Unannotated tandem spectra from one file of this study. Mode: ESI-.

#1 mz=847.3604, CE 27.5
59.013 1.00 | 89.023 0.30 | 71.013 0.29 | 249.113 0.25 | 101.023 0.21 | 179.055 0.17 | 429.177 0.17 | 113.023 0.16 | 119.034 0.14 | 161.045 0.09 | 73.028 0.09 | 373.186 0.09 | 143.034 0.05 | 85.028 0.05 | 149.045 0.05 | 83.012 0.04

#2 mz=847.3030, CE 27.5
59.012 1.00 | 73.028 0.63 | 101.023 0.60 | 71.013 0.59 | 177.019 0.45 | 166.026 0.38 | 181.050 0.34 | 207.066 0.30 | 607.218 0.30 | 192.042 0.29 | 417.156 0.21 | 113.023 0.20 | 83.013 0.20 | 151.003 0.15 | 161.044 0.12 | 149.023 0.11 | 175.039 0.11 | 89.023 0.07 | 85.028 0.07 | 149.044 0.07 | 143.034 0.07 | 119.034 0.06 | 608.223 0.06 | 131.034 0.05 | 137.023 0.05 | 387.100 0.05 | 416.149 0.05 | 87.007 0.04 | 191.035 0.04 | 151.039 0.03 | 96.959 0.03 | 125.023 0.03 | 176.011 0.03

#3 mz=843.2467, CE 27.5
148.039 1.00 | 150.055 0.67 | 694.198 0.53 | 194.045 0.37 | 175.039 0.24 | 799.257 0.20 | 160.016 0.18 | 499.145 0.16 | 518.151 0.15 | 623.208 0.14 | 149.047 0.12 | 255.114 0.12 | 193.050 0.11 | 134.036 0.09 | 235.061 0.09 | 843.245 0.09 | 299.104 0.08 | 695.201 0.08 | 397.115 0.07 | 253.098 0.07 | 755.261 0.06 | 132.021 0.06 | 147.031 0.05 | 161.023 0.05 | 92.049 0.05 | 71.012 0.05 | 174.055 0.03 | 667.201 0.03 | 191.070 0.03 | 694.318 0.03

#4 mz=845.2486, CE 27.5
148.052 1.00 | 163.075 0.97 | 225.038 0.44 | 245.079 0.31 | 113.023 0.24 | 257.079 0.15 | 59.012 0.14 | 71.013 0.14 | 269.028 0.13 | 85.028 0.13 | 153.016 0.07 | 243.049 0.07 | 99.007 0.05 | 141.016 0.05 | 164.079 0.05 | 83.013 0.05 | 125.022 0.05 | 149.055 0.04 | 195.027 0.04 | 155.034 0.04 | 389.120 0.04 | 259.095 0.04 | 347.111 0.03

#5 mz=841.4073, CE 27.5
59.013 1.00 | 651.395 0.67 | 633.385 0.46 | 71.013 0.37 | 711.417 0.28 | 693.406 0.26 | 113.023 0.24 | 85.028 0.19 | 101.023 0.19 | 669.406 0.15 | 125.023 0.11 | 489.342 0.09 | 89.023 0.09 | 73.028 0.09 | 652.399 0.08 | 634.386 0.07 | 345.301 0.06 | 712.422 0.06 | 95.013 0.06 | 507.354 0.06 | 83.013 0.05 | 143.034 0.05 | 99.008 0.05 | 97.028 0.05 | 87.008 0.05 | 753.424 0.04 | 124.016 0.04 | 694.412 0.03

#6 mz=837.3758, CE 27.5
59.012 1.00 | 71.013 0.50 | 647.365 0.42 | 113.023 0.36 | 101.023 0.24 | 89.023 0.21 | 629.353 0.21 | 73.028 0.19 | 85.028 0.19 | 707.386 0.16 | 689.375 0.13 | 485.311 0.12 | 665.375 0.10 | 161.045 0.09 | 119.034 0.08 | 467.301 0.08 | 95.013 0.06 | 648.365 0.06 | 83.013 0.06 | 125.023 0.05 | 143.034 0.04 | 179.055 0.04 | 630.354 0.04 | 87.008 0.04

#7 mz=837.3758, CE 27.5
59.013 1.00 | 71.013 0.45 | 647.364 0.45 | 113.023 0.40 | 629.355 0.24 | 101.023 0.22 | 707.386 0.21 | 89.023 0.20 | 85.028 0.19 | 665.374 0.13 | 73.028 0.13 | 689.373 0.12 | 485.311 0.10 | 648.369 0.09 | 161.044 0.09 | 95.013 0.08 | 119.034 0.07 | 83.013 0.06 | 143.034 0.05 | 125.023 0.04 | 630.355 0.04 | 61.987 0.04 | 467.301 0.04 | 708.389 0.04 | 72.992 0.04 | 690.382 0.04 | 87.008 0.03

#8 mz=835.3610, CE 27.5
148.052 1.00 | 163.076 0.98 | 59.013 0.12 | 71.012 0.05 | 164.079 0.05 | 149.055 0.04

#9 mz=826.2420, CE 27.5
150.055 1.00 | 194.045 0.77 | 145.029 0.69 | 680.204 0.51 | 148.040 0.49 | 826.241 0.23 | 117.033 0.16 | 296.093 0.11 | 149.047 0.07 | 681.204 0.06 | 71.013 0.05 | 101.023 0.05 | 340.082 0.04 | 89.023 0.04 | 161.024 0.04 | 59.012 0.03 | 151.059 0.03

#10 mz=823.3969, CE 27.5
59.013 1.00 | 633.385 0.38 | 71.013 0.36 | 113.023 0.36 | 101.023 0.18 | 693.406 0.17 | 85.028 0.14 | 89.023 0.14 | 615.374 0.13 | 651.394 0.11 | 675.397 0.11 | 73.028 0.10 | 133.013 0.09 | 61.987 0.08 | 471.330 0.08 | 161.045 0.07 | 634.389 0.07 | 116.927 0.06 | 95.013 0.06 | 87.007 0.05 | 125.023 0.05 | 119.034 0.05 | 83.012 0.05 | 143.033 0.04 | 115.003 0.04 | 72.992 0.04 | 96.959 0.03 | 211.134 0.03 | 616.377 0.03

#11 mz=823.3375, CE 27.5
59.013 1.00 | 611.343 0.86 | 71.013 0.56 | 141.016 0.36 | 113.023 0.36 | 653.354 0.33 | 593.333 0.30 | 85.028 0.29 | 101.023 0.20 | 633.315 0.13 | 612.345 0.12 | 73.028 0.11 | 89.023 0.10 | 651.334 0.09 | 61.987 0.08 | 99.007 0.08 | 125.023 0.08 | 83.013 0.07 | 143.034 0.07 | 594.338 0.07 | 161.044 0.06 | 119.034 0.05 | 116.928 0.05 | 183.026 0.05 | 72.992 0.05 | 95.012 0.04 | 124.016 0.04 | 654.360 0.04 | 87.007 0.04 | 69.033 0.04 | 97.028 0.04 | 693.331 0.04 | 112.015 0.04 | 166.995 0.03

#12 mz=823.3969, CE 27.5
59.012 1.00 | 633.385 0.36 | 71.013 0.34 | 113.023 0.30 | 101.023 0.17 | 693.406 0.17 | 89.023 0.15 | 85.028 0.14 | 615.375 0.14 | 651.396 0.11 | 73.028 0.10 | 675.396 0.09 | 161.045 0.09 | 471.332 0.07 | 119.034 0.06 | 634.390 0.06 | 95.013 0.05 | 125.023 0.04 | 143.034 0.04 | 83.013 0.04

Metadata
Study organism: Portulaca oleracea
Acquired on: Q Exactive
Dataset: Reference metabolome of Portulaca oleracea, several tissues, redundant spectra removed
